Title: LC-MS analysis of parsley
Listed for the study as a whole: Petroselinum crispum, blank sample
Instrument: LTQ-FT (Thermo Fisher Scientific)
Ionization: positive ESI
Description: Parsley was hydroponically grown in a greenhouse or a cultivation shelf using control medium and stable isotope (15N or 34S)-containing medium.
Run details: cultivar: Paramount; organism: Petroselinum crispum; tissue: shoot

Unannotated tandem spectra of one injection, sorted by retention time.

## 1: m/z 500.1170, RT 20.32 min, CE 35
over 70%: 482.178
30 to 70%: 410.109
10 to 30%: 157.062	209.027	252.782	308.039	311.046	334.188	335.123	352.011	367.136	392.125	436.252
up to 10%: 156.111	172.091	230.078	244.104	259.766	271.003	290.034	291.948	310.062	330.267	331.320	337.149	338.123	348.217	371.207	381.361	386.337	391.105	438.795	451.946	454.191	465.380	483.467

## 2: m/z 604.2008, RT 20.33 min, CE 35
over 70%: 245.288	586.080
30 to 70%: 358.444	377.239	412.235	586.966
10 to 30%: 229.818	304.987	364.038	379.246	379.865	400.172	411.186	437.385	454.206	469.135	471.247	474.046	490.053	508.374	526.274	540.277	543.876	558.331	559.981	572.652	585.053
up to 10%: 228.262	343.211	351.230	376.141	433.033	484.362

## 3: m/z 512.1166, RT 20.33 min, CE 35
over 70%: 494.195
30 to 70%: 267.971	289.327	319.142	468.129
10 to 30%: 177.102	243.211	245.191	305.001	308.064	320.056	331.926	342.097	343.772	348.288	349.966	359.835	366.079	383.186	407.100	438.041	456.413	458.298	467.417	480.315	489.014
up to 10%: 168.177	345.130	358.929	369.317	403.149	431.993	452.004	466.118

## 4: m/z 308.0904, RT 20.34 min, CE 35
over 70%: 180.988
30 to 70%: 178.967	180.027
10 to 30%: 161.942	162.961	163.934	235.158
up to 10%: 118.069	143.927	144.990	145.924	233.011	234.030	247.164	274.085	291.077	292.123	293.237

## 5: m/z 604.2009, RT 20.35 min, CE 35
over 70%: 471.092	585.482	586.169
30 to 70%: 232.035	248.202	355.441	411.201	418.240	441.153	490.073	538.609
10 to 30%: 258.225	296.128	308.206	332.270	351.734	374.979	399.078	411.943	439.410	468.384	469.453	515.401	544.657	587.127
up to 10%: 376.352	410.046	422.302	427.487	442.159	444.355	472.067

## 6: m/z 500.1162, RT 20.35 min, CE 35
over 70%: 482.084
30 to 70%: 308.125
10 to 30%: 185.870	260.139	288.120	327.156	338.136	351.940	394.171	396.292	409.841	425.106	456.049	483.242
up to 10%: 222.043	251.248	271.898	276.185	289.040	292.041	304.165	306.091	307.056	348.176	356.315	365.060	373.973	376.017	385.463	398.357	412.337	421.448	438.871	446.200	452.185	464.060

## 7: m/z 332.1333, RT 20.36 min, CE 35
over 70%: 314.149
up to 10%: 108.063	135.908	152.000	170.014

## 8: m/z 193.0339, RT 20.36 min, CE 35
over 70%: 174.876
10 to 30%: 147.006
up to 10%: 93.121	118.953	121.028	136.913	147.973	149.059	150.995	156.943	163.033	164.106	165.077

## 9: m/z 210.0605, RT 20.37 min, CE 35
over 70%: 192.864
up to 10%: 174.987

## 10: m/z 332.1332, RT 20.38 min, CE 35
over 70%: 314.202
up to 10%: 108.048	136.000	152.057	170.107

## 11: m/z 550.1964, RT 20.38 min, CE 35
over 70%: 532.356
30 to 70%: 346.166	354.093	380.301	385.319	399.120	418.143	426.045	470.272	491.228
10 to 30%: 314.127	332.189	358.411	402.273	452.073	454.180	460.496	488.025	504.318	514.937	531.462
up to 10%: 182.135	249.056	297.832	317.141	355.138	398.407	443.901

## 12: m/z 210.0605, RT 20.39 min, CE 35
over 70%: 192.887
up to 10%: 174.944

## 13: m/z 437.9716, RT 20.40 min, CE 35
over 70%: 394.022
up to 10%: 348.041	419.031	420.000

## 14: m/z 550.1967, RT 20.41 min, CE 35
over 70%: 357.035	417.288
30 to 70%: 353.837	358.089	418.301	430.651	485.567	541.018
10 to 30%: 237.236	241.811	259.151	283.012	313.258	346.021	347.067	352.223	403.342	421.142	427.253	463.315	474.478	496.361	504.321	513.660	515.016	521.378	531.391	532.070
up to 10%: 451.893	469.977

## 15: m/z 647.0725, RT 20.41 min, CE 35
over 70%: 439.152
30 to 70%: 455.117
10 to 30%: 351.090
up to 10%: 216.879	245.024	286.776	304.963	306.108	332.974	349.116	419.134	420.969	436.965	438.094	449.458	464.042	484.166	485.172	512.063	528.306	551.205	564.907	584.247	601.900	603.690	627.926	628.918

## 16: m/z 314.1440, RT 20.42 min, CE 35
over 70%: 107.992	134.980	136.060	152.013
30 to 70%: 296.833
10 to 30%: 134.095	211.996	218.046	278.834	296.094
up to 10%: 93.104	117.042	124.013	125.032	154.050	170.064	187.237	194.000	195.911	254.179	268.014	270.221	278.038	286.339	295.055	304.996

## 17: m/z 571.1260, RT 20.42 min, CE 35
over 70%: 379.097	553.246
30 to 70%: 363.141
10 to 30%: 395.187	408.991	535.191
up to 10%: 196.090	278.066	327.137	388.395	407.913	409.737	411.026	482.356	494.252	534.013

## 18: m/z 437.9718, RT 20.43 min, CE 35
over 70%: 393.970
up to 10%: 347.934	419.035	420.021

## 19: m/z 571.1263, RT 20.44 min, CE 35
over 70%: 553.094
30 to 70%: 379.224
10 to 30%: 363.118
up to 10%: 246.934	257.151	273.961	291.326	362.366	366.854	368.220	377.686	392.346	395.150	397.043	409.252	423.109	437.083	439.088	449.202	463.032	467.089	476.366	491.243	535.256

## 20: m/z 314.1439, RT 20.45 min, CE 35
over 70%: 107.958	134.908	135.982	151.978
30 to 70%: 296.102	296.876
10 to 30%: 133.989	278.946
up to 10%: 116.948	123.975	124.996	154.013	163.934	170.186	211.984	218.078	225.802	229.753	247.829	254.120	256.176	268.305	278.138	285.821	300.158

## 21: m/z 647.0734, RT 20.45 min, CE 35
over 70%: 439.020	454.994
30 to 70%: 351.084
10 to 30%: 305.031	420.719
up to 10%: 198.078	287.147	296.952	306.075	307.060	378.290	380.848	409.159	422.759	428.401	437.043	437.875	449.394	456.364	484.203	484.982	587.192	601.294	601.995	602.924	627.779

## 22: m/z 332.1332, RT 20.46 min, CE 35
over 70%: 314.179
30 to 70%: 315.173
up to 10%: 108.061	136.058	152.005	153.067	170.030	171.128

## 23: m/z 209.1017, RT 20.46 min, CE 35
over 70%: 162.871
30 to 70%: 191.015
10 to 30%: 150.061	181.085
up to 10%: 86.122	94.930	111.131	124.968	126.930	139.173	144.956	151.058	152.825	164.956	166.032	167.035	168.009	173.039	177.040	179.152	187.194	188.137	188.882	192.081	192.990	194.179	194.972	199.923

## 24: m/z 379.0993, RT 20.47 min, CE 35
over 70%: 361.187
10 to 30%: 181.019	231.059	245.140	289.190	360.149
up to 10%: 230.178	232.848	241.105	243.001	247.201	249.130	250.077	258.173	263.101	268.965	271.243	274.054	277.063	284.012	293.322	307.032	313.084	315.963	317.200	318.920	321.203	326.062	330.978	331.802	333.011	335.278	341.152	348.229	350.110	362.186

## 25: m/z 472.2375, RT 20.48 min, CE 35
over 70%: 264.243
30 to 70%: 294.956	368.067	426.192	454.138
10 to 30%: 258.314	274.251	301.141	425.229
up to 10%: 174.084	177.137	208.251	209.038	241.044	275.157	278.146	300.257	323.033	324.130	335.005	338.122	339.944	340.889	343.294	353.791	357.311	366.008	374.328	379.076	382.987	387.161	388.347	408.437	427.319	436.020	453.133

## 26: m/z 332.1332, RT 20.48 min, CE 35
over 70%: 314.237
30 to 70%: 315.185
10 to 30%: 170.028
up to 10%: 108.044	135.993	152.026	152.999	171.054

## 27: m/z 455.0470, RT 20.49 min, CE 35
over 70%: 437.018
10 to 30%: 349.137	419.102
up to 10%: 262.959	303.131	306.947	319.077	321.043	323.092	351.127	366.992	375.060	379.155	391.043	393.108	409.075

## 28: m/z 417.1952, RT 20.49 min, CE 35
over 70%: 399.192
30 to 70%: 313.386	326.735
10 to 30%: 156.071	328.333	330.750	336.969	341.160	389.264
up to 10%: 146.940	163.070	174.059	225.145	238.117	239.118	245.175	268.231	284.238	285.076	286.023	307.315	323.138	329.754	355.149	364.091	370.909	372.888	375.724	378.891	382.286	387.206	392.820	395.059	396.794	400.313	408.325

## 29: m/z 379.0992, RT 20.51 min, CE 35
over 70%: 361.132
30 to 70%: 230.979	333.213
10 to 30%: 244.975	247.091	273.106	274.305	275.109	277.176	289.293	291.009	334.083	342.283	343.213	360.126
up to 10%: 144.169	148.981	181.190	199.191	202.207	214.961	218.052	242.912	249.106	255.255	265.056	270.823	272.268	290.064	297.279	304.346	312.113	318.936	330.923	335.241	350.956

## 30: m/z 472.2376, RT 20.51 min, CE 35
over 70%: 264.249	367.979	425.046
30 to 70%: 426.227	454.179
10 to 30%: 173.898	259.174	274.032	295.164	323.051	324.084	339.832	380.060	395.212	407.037	453.206
up to 10%: 208.930	217.268	238.056	265.115	275.041	278.041	286.939	302.105	326.364	335.204	338.334	340.887	341.941	353.185	368.696	379.199	396.188	408.190	418.340	454.991

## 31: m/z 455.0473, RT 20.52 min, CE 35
over 70%: 437.036
10 to 30%: 349.010	419.193
up to 10%: 263.037	303.039	307.012	319.005	321.030	323.063	351.102	366.991	379.166	391.014	392.992	409.118	411.113

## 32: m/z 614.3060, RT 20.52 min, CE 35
over 70%: 596.018
30 to 70%: 581.997
10 to 30%: 405.908	410.366	412.272	468.081	521.171	525.862	552.202	553.833	597.031
up to 10%: 344.193	375.267	422.092	543.404

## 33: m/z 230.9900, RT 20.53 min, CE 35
over 70%: 213.171
10 to 30%: 171.110	185.104	203.144
up to 10%: 85.073	96.928	105.007	117.017	121.979	126.992	128.846	132.144	141.163	143.184	145.080	147.092	150.160	152.872	158.965	163.006	165.082	168.878	172.136	175.090	176.989	183.168	184.139	189.138	189.977	194.973	196.237	198.995	205.035	208.114	214.110	222.092

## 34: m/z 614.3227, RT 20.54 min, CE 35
over 70%: 422.056	596.385
30 to 70%: 276.162	429.266	430.243	451.503	479.698	579.580	595.194
10 to 30%: 257.308	260.206	385.273	406.209	421.054	509.947	524.328	542.644	568.080	570.820

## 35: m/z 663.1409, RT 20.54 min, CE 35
over 70%: 455.055
10 to 30%: 437.206
up to 10%: 281.294	321.283	441.430	459.120	512.051	530.998	542.089	558.735	564.968	627.231	644.703

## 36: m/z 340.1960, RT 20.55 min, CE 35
over 70%: 235.952
30 to 70%: 317.064
10 to 30%: 132.092	144.896	162.819
up to 10%: 108.966	126.875	159.963	174.974	178.143	190.150	192.143	195.043	198.048	209.016	211.154	212.912	220.099	238.277	265.161	270.998	276.953	279.782	294.076	295.124	296.076	298.006	321.815	322.983	330.946

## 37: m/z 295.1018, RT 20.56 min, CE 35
over 70%: 228.168	277.158
30 to 70%: 115.020	174.058	190.112	204.990	259.050	271.259
10 to 30%: 96.950	132.947	145.011	162.888	168.941	214.101	241.129	249.146	250.256	272.180
up to 10%: 156.100	175.096	186.182	191.117	198.811	206.801	217.064	220.193	222.222	223.122	229.223	233.001	234.083	235.091	251.014	267.086	286.144	289.077

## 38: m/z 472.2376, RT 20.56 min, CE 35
over 70%: 264.228	325.103	369.305
30 to 70%: 258.732	263.143	265.126	301.243	340.971	380.943	406.198	426.203	427.238	455.024
10 to 30%: 240.882	259.849	279.044	281.282	294.836	295.976	297.283	302.053	302.673	311.098	337.126	353.275	370.965	385.178	395.098	396.243	396.951	409.217	422.805	436.915	450.674
up to 10%: 177.053	294.041

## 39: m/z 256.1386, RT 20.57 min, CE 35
over 70%: 239.117
30 to 70%: 155.013
up to 10%: 85.923	96.994	113.943	130.124	154.189	178.182	186.161	190.161	195.191	196.052	210.098	212.143	215.098	228.137	232.820

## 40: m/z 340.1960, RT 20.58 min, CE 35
over 70%: 235.954
30 to 70%: 132.099	316.925
10 to 30%: 144.907	163.052	208.884
up to 10%: 127.054	169.010	192.035	202.118	211.068	213.060	243.307	244.234	262.179	270.997	273.987	277.273	287.132	293.990	296.023	312.671	319.270	321.835	323.010	331.209
